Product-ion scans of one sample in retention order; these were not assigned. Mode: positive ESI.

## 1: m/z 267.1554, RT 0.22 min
strong (>30%): 122.0694 144.0459
medium (5-30%): 81.0433 108.9604 138.9707 154.9664 162.9912 182.9610 183.9618 184.9586 190.9865 200.9716 218.9819 220.9805

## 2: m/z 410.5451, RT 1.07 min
strong (>30%): 183.0976
medium (5-30%): 125.0946 143.1042 181.0508 184.1013 232.9997 251.1247 253.0067
weak (<5%): 249.1450 251.0136

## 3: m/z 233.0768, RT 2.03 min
strong (>30%): 143.0714 158.0949
medium (5-30%): 117.0574 118.0637 130.0635 144.0770 146.0586 154.0628 156.0792 157.0869 159.0977 167.0707 168.0798 169.0808

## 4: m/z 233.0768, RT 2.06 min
strong (>30%): 143.0717 158.0950
medium (5-30%): 118.0633 130.0638 144.0777 146.0581 154.0632 156.0803 157.0856 159.0978 168.0787 169.0847
weak (<5%): 167.0705 196.0736

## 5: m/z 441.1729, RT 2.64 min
strong (>30%): 441.1725
medium (5-30%): 204.0728 233.0774
weak (<5%): 185.0405 203.0480 259.0746 426.1478

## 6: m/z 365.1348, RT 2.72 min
strong (>30%): 305.1561 363.1606 365.1341
medium (5-30%): 231.0578 306.1632 347.1657
weak (<5%): 247.1075

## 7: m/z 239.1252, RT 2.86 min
strong (>30%): 126.0533
medium (5-30%): 105.0320 111.0285 127.0537
weak (<5%): 117.0681 125.0660 144.0812 177.1393

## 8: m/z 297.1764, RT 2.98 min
strong (>30%): 233.1630 261.1585 279.1697 297.1766
medium (5-30%): 149.0692 187.0042 205.0186 205.1671 223.0250 241.0363 262.1604 280.1694
weak (<5%): 211.0330 295.1888

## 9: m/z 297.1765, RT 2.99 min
strong (>30%): 233.1631 261.1593 279.1685
medium (5-30%): 102.0920 145.0486 160.9876 179.1205 187.0068 202.1062 205.0161 205.1689 223.0257 241.0373 262.1589

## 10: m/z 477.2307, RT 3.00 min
strong (>30%): 477.2310
medium (5-30%): 233.0760 239.1257 267.1528
weak (<5%): 152.1040 205.0163 223.0252 235.0970 251.1244 265.0936 338.1453 356.1585 475.2085

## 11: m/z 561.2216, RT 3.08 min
strong (>30%): 213.0413 231.0529 249.0645 337.1046 387.1328
medium (5-30%): 232.0585 250.0679 261.1099 289.0565 309.1297 338.1052 388.1353 389.1439
weak (<5%): 385.1633

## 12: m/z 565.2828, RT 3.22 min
strong (>30%): 565.2845
medium (5-30%): 337.1031 563.1745
weak (<5%): 249.0696 253.1382 269.1345 309.1620 323.1472 325.1968 338.1061 339.1624 340.1765 365.1315 563.2551

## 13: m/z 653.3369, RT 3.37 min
strong (>30%): 653.3369
medium (5-30%): 337.1032 338.1045
weak (<5%): 233.0776 267.1611 339.1148

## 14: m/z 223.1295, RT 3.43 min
strong (>30%): 223.1302
medium (5-30%): 77.0372 95.0553 105.0344 109.1000 111.0785 149.0950 151.0682 151.1142 165.1364 178.9993 185.0475 203.0550 207.1519

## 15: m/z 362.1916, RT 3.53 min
strong (>30%): 362.1907
medium (5-30%): 89.0562 127.0330 155.1048 207.0562 344.1504 359.6773 360.1812
weak (<5%): 145.0137 192.1020 337.6718 345.2211 359.1873

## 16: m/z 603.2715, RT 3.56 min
strong (>30%): 227.0585 245.0692 415.1645
medium (5-30%): 263.0800 416.1684
weak (<5%): 228.0620 246.0726 264.0840 417.1698 433.1745

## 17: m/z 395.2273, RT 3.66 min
strong (>30%): 89.0587 133.0827 177.1116 393.1912
medium (5-30%): 144.0763 151.0430 165.1373 205.1333 213.0765 221.1431 243.1205 287.1423 305.1599 379.2259

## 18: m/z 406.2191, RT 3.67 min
strong (>30%): 406.2182
medium (5-30%): 261.1018
weak (<5%): 105.0314 109.1017 133.0853 233.1295 251.0850 257.0435 389.1967

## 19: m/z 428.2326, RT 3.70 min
strong (>30%): 428.2320
weak (<5%): 89.0585 133.0836 177.1124 189.0470 196.0845 233.0735 277.0984 335.2327 409.2723 425.2251 425.7252 426.2173 426.2669

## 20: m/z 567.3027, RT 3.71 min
strong (>30%): 567.3023
medium (5-30%): 337.1078 564.2952 564.7840 565.3053
weak (<5%): 349.2014 365.1336 393.2094 451.1151

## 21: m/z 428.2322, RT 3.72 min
strong (>30%): 428.2320
medium (5-30%): 105.0325 181.0477 217.0452 232.0689 233.0834 303.1354 409.2713 425.2227 425.2882 426.2601
weak (<5%): 125.0987 257.1177 335.2367

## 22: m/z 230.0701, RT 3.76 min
strong (>30%): 105.0330 149.0595 160.9907 179.0013 197.0120
medium (5-30%): 77.0378 100.9904 106.0358 117.0002 145.0177 147.9825 161.9942 165.9943 215.0232

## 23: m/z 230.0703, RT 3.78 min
strong (>30%): 105.0330 149.0592 160.9909 179.0009 197.0124
medium (5-30%): 77.0376 100.9895 106.0349 117.0004 145.0168 147.9819 163.0257 165.9944 215.0230

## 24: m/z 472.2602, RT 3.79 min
strong (>30%): 472.2593
medium (5-30%): 261.1100 263.1256
weak (<5%): 89.0579 133.0864 144.0757 149.0605 233.0796 234.0791 262.1161 264.1320 265.1442 469.2545 469.7558

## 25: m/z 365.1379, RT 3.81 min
strong (>30%): 251.1268 349.2014 363.1794 365.1366
medium (5-30%): 105.0340 149.0609 179.0047 195.0991 211.0681 233.0769 239.0506 283.0872

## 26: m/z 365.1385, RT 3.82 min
strong (>30%): 251.1252 349.2020 365.1413
medium (5-30%): 221.1171 233.1141 265.1461 267.0545 291.1570 293.1388 301.1627 303.1790 347.2246 350.2013 363.1783

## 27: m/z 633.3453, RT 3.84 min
strong (>30%): 633.3417
medium (5-30%): 89.0597 133.0861 137.0587 205.0844 335.1865 630.3370 630.8389 631.2225 631.3269 631.3694
weak (<5%): 181.0523 199.0964 261.1333

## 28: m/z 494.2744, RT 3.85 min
strong (>30%): 494.2730
weak (<5%): 89.0586 160.9882 197.0135 227.0611 233.0793 249.1478 261.1116 263.0782 277.1021 283.1502 491.2614 491.7605 492.2765

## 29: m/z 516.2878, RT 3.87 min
strong (>30%): 516.2878
weak (<5%): 89.0590 133.0855 144.0771 177.1120 233.0803 240.1120 305.1359 513.2799 513.7796 514.2908

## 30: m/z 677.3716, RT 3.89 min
strong (>30%): 677.3702
medium (5-30%): 133.0844 333.0672 337.1060 365.1379 674.3637 675.3688
weak (<5%): 177.1136 335.1870 351.1775 351.2181 366.1321 366.1529 367.2105

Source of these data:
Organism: Homo sapiens
Instrument: maXis
Study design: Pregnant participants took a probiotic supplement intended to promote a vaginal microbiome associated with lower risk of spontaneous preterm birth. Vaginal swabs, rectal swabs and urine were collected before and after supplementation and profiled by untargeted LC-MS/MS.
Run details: method: C18 RP-UHPLC, positive, Bruker maXis Impact; treatment: before probiotic supplement; material: rectal swab; clinical group: pregnant
Data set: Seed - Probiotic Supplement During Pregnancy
